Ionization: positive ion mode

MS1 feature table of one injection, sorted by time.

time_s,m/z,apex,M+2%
958,495.466,1.6e1,-
958,443.343,8.8e0,-
958,124.083,8.1e0,-
959,590.573,4.5e1,-
959,636.638,4.0e1,-
959,604.592,3.8e1,-
959,102.130,2.7e1,-
959,663.664,2.1e1,-
959,715.184,1.9e1,-
959,643.584,1.7e1,-
959,669.602,1.0e1,-
959,592.581,4.6e1,-
959,630.599,3.2e1,-
959,113.017,2.5e1,-
959,102.133,1.9e1,-
959,175.151,1.2e1,-
960,554.561,3.8e1,-
960,648.654,3.3e1,-
960,103.959,2.1e1,-
960,140.995,3.4e1,-
960,665.392,3.2e1,-
960,551.534,2.4e1,-
960,641.586,2.2e1,-
960,311.060,2.0e1,-
960,182.192,1.8e1,-
960,142.994,1.6e1,-
961,578.565,3.9e1,-
961,536.519,3.1e1,-
961,256.161,2.8e1,-
961,607.610,2.7e1,-
961,672.639,1.9e1,-
961,633.606,1.8e1,-
961,200.166,4.9e1,-
961,624.640,3.3e1,-
961,183.141,2.1e1,-
961,628.576,1.8e1,-
962,332.301,4.2e1,-
962,618.591,4.2e1,-
962,141.986,4.1e1,-
962,595.609,3.2e1,-
962,609.626,2.6e1,-
962,143.961,3.7e1,-
962,587.526,1.9e1,-
963,564.551,4.1e1,-
963,443.340,1.0e1,-
963,580.590,4.4e1,-
963,568.578,4.2e1,-
963,524.524,3.4e1,-
963,590.581,2.8e1,-
963,186.985,2.8e1,-
963,583.600,1.7e1,-
963,659.626,1.1e1,-
963,527.539,1.0e1,-
964,578.573,4.9e1,-
964,146.984,4.5e1,-
965,576.549,4.3e1,-
965,632.609,3.7e1,-
965,554.569,3.2e1,-
965,664.669,2.5e1,-
965,579.568,2.4e1,-
965,645.625,1.3e1,-
965,570.456,1.2e1,-
966,678.700,2.4e1,-
966,510.517,2.2e1,-
966,559.491,1.3e1,-
966,552.554,4.2e1,-
966,223.992,3.0e1,-
966,616.585,2.8e1,-
966,145.958,2.4e1,-
966,521.482,1.4e1,-
967,551.522,2.5e1,-
967,339.345,1.9e1,-
967,586.518,1.5e1,-
967,217.106,1.2e1,-
967,666.573,1.1e1,-
967,578.562,4.7e1,-
967,560.526,2.5e1,-
967,113.018,2.0e1,-
967,142.988,1.3e1,-
968,567.577,2.6e1,-
968,674.661,2.4e1,-
968,600.551,2.2e1,-
968,537.517,1.6e1,-
968,110.020,9.1e0,-
968,606.594,4.6e1,-
968,581.586,3.5e1,-
968,548.519,2.9e1,-
968,565.567,2.6e1,-
968,660.648,2.6e1,-
968,611.627,2.0e1,-
968,529.427,1.7e1,-
968,482.486,1.2e1,-
968,928.245,9.7e0,-
969,580.579,4.6e1,-
969,608.604,4.4e1,-
969,650.659,3.3e1,-
969,610.636,3.2e1,-
969,593.581,2.5e1,-
969,678.688,2.3e1,-
969,100.012,1.7e1,-
